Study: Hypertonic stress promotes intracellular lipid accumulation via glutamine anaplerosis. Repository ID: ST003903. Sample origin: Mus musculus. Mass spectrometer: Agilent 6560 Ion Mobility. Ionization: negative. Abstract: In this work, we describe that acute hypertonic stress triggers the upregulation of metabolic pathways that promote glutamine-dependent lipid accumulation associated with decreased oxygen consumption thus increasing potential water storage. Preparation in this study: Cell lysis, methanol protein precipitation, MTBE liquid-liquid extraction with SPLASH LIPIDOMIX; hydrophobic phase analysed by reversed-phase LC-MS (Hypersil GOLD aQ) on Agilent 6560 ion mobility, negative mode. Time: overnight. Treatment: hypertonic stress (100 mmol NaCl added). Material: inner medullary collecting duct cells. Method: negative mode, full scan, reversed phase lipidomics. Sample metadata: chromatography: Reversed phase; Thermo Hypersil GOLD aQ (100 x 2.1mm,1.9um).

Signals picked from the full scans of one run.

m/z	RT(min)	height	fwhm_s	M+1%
636.5576	13.96	7.1e4	7	46
1438.8777	13.98	2.8e5	8	82
1464.8930	13.98	2.6e5	9	82
828.6117	13.98	9.6e4	10	50
777.5651	13.98	6.7e4	7	-
1514.1445	13.98	3.8e4	17	82
860.5985	13.98	3.3e4	14	51
888.6234	14.01	1.1e5	10	57
1448.1373	14.01	6.4e4	9	72
862.6077	14.01	5.3e4	7	54
1602.1991	14.01	3.8e4	9	98
1560.1807	14.01	3.5e4	25	93
527.4469	14.03	9.4e4	7	39
1535.1653	14.03	6.9e4	12	-
731.5738	14.04	3.7e4	16	25
764.5816	14.06	2.3e6	10	43
1510.1767	14.06	1.8e5	9	86
1472.1349	14.06	5.6e4	19	93
832.5794	14.06	3.9e4	6	49
1484.1588	14.06	3.0e4	7	83
790.5975	14.08	8.7e6	11	44
1536.1923	14.08	3.2e5	9	93
858.5897	14.08	1.4e5	6	49
761.5790	14.09	9.6e5	7	-
1562.2063	14.09	9.2e4	11	91
1507.1714	14.09	5.8e4	7	125
816.6129	14.11	1.3e6	18	47
787.5942	14.11	3.4e5	8	-
782.5708	14.11	7.7e4	8	48
663.6294	14.11	7.7e4	11	47
891.5969	14.13	9.1e4	13	53
884.6036	14.13	2.7e4	12	52
752.5605	14.14	9.3e5	8	47
609.5578	14.14	1.1e5	10	42
1498.1458	14.14	7.5e4	10	91
1524.1616	14.14	3.3e4	15	92
908.6374	14.14	2.9e4	8	50
1464.1354	14.16	7.2e4	7	86
744.5558	14.18	8.8e6	7	45
1490.1423	14.18	4.7e5	7	95
812.5425	14.18	1.4e5	8	46
1516.1645	14.18	1.1e5	7	95
917.6117	14.19	5.3e4	10	56
870.6230	14.19	3.0e4	10	-
1532.1620	14.23	2.9e5	7	97
714.5441	14.23	7.2e4	9	47
800.6253	14.23	6.1e4	7	49
1558.1752	14.23	4.6e4	14	100
852.6563	14.23	3.9e4	8	58
1578.2025	14.24	1.8e5	9	96
1552.1883	14.24	4.5e4	9	86
826.6405	14.24	4.0e4	8	53
778.5758	14.26	3.3e5	15	49
1604.2181	14.26	9.5e4	11	99
1566.1840	14.26	3.1e4	11	90
806.5922	14.28	2.8e5	11	49
755.5782	14.28	1.5e5	16	-
1542.1781	14.28	4.0e4	14	83
1594.2044	14.28	3.4e4	11	86
832.6085	14.29	1.2e7	13	49
1620.2154	14.29	5.5e5	9	97
1646.2298	14.29	1.0e5	13	101
773.5872	14.29	3.7e4	16	31
900.5944	14.31	1.7e5	18	52
849.5969	14.31	3.4e4	20	53
1576.1601	14.32	2.9e4	17	92
624.5577	14.34	3.9e5	7	44
740.5599	14.34	4.4e4	16	47
1540.1680	14.34	3.0e4	15	98
1591.2333	14.36	6.1e4	9	99
716.5585	14.36	3.4e4	11	44
802.5831	14.36	3.3e4	16	-
1617.2489	14.37	4.2e4	12	100
1643.2650	14.37	3.5e4	10	115
677.6438	14.37	3.3e4	13	50
803.6288	14.39	8.1e5	11	53
770.5706	14.39	3.3e5	20	50
780.5898	14.39	1.9e5	16	48
761.7028	14.39	2.6e4	49	65
858.6237	14.41	1.2e6	24	50
855.6599	14.41	5.5e5	13	55
829.6442	14.42	5.7e5	13	54
742.5737	14.44	3.9e4	15	50
926.6098	14.44	3.2e4	24	58
796.5861	14.47	2.8e5	8	51
733.7055	14.49	3.4e4	14	51
842.6283	14.51	4.7e5	14	54
884.6381	14.51	1.6e5	26	56
767.5803	14.51	3.1e4	15	-
868.6433	14.52	1.3e5	34	52
1219.8038	14.54	1.0e5	8	73
802.5628	14.54	3.2e4	29	-
1173.7982	14.54	2.9e4	8	77
1193.7884	14.56	1.1e5	7	65
758.5712	14.56	7.6e4	9	45
1147.7831	14.56	3.6e4	7	64
702.5438	14.59	3.2e4	8	44
1516.1679	14.59	2.9e4	9	99
728.5607	14.61	2.1e6	9	45
1458.1251	14.61	2.6e4	8	95
768.5878	14.62	3.2e4	19	48
754.5763	14.67	9.9e5	11	47
890.6393	14.67	1.4e5	7	57
749.7026	14.67	6.1e4	16	53
822.5732	14.67	3.8e4	10	50
165.0192	14.67	3.8e4	25	-
1466.9098	14.69	6.7e5	8	87
638.5735	14.71	5.8e5	6	44
690.6045	14.71	4.1e5	7	50
704.5598	14.71	6.2e4	8	46
664.5890	14.72	4.1e5	8	45
730.5759	14.74	1.2e6	11	44
745.7072	14.76	4.7e4	11	53
798.5652	14.77	4.9e4	9	47
747.7174	14.77	2.7e4	18	47
756.5911	14.79	7.4e5	12	46
675.6659	14.79	1.5e5	12	52
824.5801	14.79	3.3e4	9	50
789.6080	14.81	1.8e5	7	-
822.5976	14.81	3.9e4	5	55
782.6067	14.82	1.9e5	17	45
846.6236	14.82	1.5e5	12	53
815.6249	14.84	1.6e5	11	-
780.5914	14.86	3.0e5	18	51
843.6548	14.86	2.9e5	13	-
872.6387	14.86	5.4e4	15	57
841.6383	14.87	4.2e4	8	-
637.5886	14.89	5.0e4	8	-
894.6591	14.89	3.4e4	13	56
677.6714	14.91	2.8e4	14	41
840.5792	14.91	2.8e4	11	54
816.6146	14.92	4.2e5	12	52
772.5866	14.92	3.9e5	8	46
824.6155	14.92	6.7e4	7	50
828.6578	14.94	5.4e5	6	56
798.6026	14.94	4.4e5	9	50
854.6731	14.94	4.3e5	7	58
705.6768	14.94	1.7e5	7	51
763.7168	14.94	4.2e4	13	53
777.7321	14.94	3.7e4	7	58
742.5754	14.96	4.0e4	10	50
768.5920	14.96	3.7e4	12	55
803.7485	14.96	3.0e4	38	-
710.6317	14.97	4.0e4	8	50
645.5638	15.04	2.8e4	6	53
678.6070	15.05	5.8e4	10	50
652.5902	15.05	5.0e4	7	45
744.5845	15.09	2.9e4	11	50
818.6295	15.12	2.4e6	12	50
792.6136	15.12	6.9e5	12	47
1592.2554	15.12	3.6e4	9	101
719.6912	15.14	3.1e4	12	56
844.6452	15.15	8.9e5	13	50
870.6597	15.15	1.3e5	26	54
650.6106	15.15	2.8e4	7	52
1631.3030	15.17	7.7e4	10	103
857.6762	15.19	4.1e6	14	50
860.6418	15.19	7.1e5	13	53
886.6538	15.19	3.4e5	17	55
1670.3494	15.19	6.6e4	10	109
1605.2867	15.19	4.8e4	10	93
1657.3187	15.19	2.9e4	11	114
925.6626	15.20	1.1e5	17	55
912.6657	15.20	5.1e4	25	61
1673.3236	15.20	3.4e4	11	102
797.6529	15.20	3.3e4	15	53
835.6240	15.20	3.2e4	19	-
1221.8199	15.22	1.1e5	7	72
1644.3337	15.22	7.8e4	11	111
1175.8138	15.22	3.2e4	7	71
775.7513	15.22	3.0e4	13	55
831.6605	15.25	2.6e6	12	50
899.6472	15.25	7.7e4	15	54
1618.3129	15.25	3.0e4	9	104
842.6700	15.27	4.4e4	7	-
883.6906	15.27	3.3e4	17	60
808.6222	15.29	4.1e4	12	51
1569.2655	15.30	4.5e4	7	97
1163.7498	15.30	3.2e4	36	72
1543.2474	15.30	2.9e4	7	104
756.5921	15.32	1.2e6	8	47
782.6073	15.32	5.0e5	10	50
824.5836	15.32	3.8e4	9	49
692.6206	15.35	2.4e6	8	45
646.6142	15.35	4.6e4	9	54
165.0193	15.35	3.6e4	14	-
666.6050	15.37	2.3e6	7	47
620.5992	15.37	5.7e4	7	51
791.7495	15.39	4.9e4	16	57
732.5910	15.40	5.1e4	8	45
1018.7409	15.40	3.0e4	7	69
758.6072	15.42	8.5e5	9	49
784.6220	15.42	3.6e5	11	49
817.6395	15.42	1.1e5	7	-
843.6562	15.44	1.5e5	8	-
826.5953	15.44	3.9e4	6	-
850.6327	15.45	4.8e4	6	53
787.7540	15.45	3.3e4	10	60
717.7127	15.52	1.2e5	10	48
826.6327	15.54	2.3e5	10	50
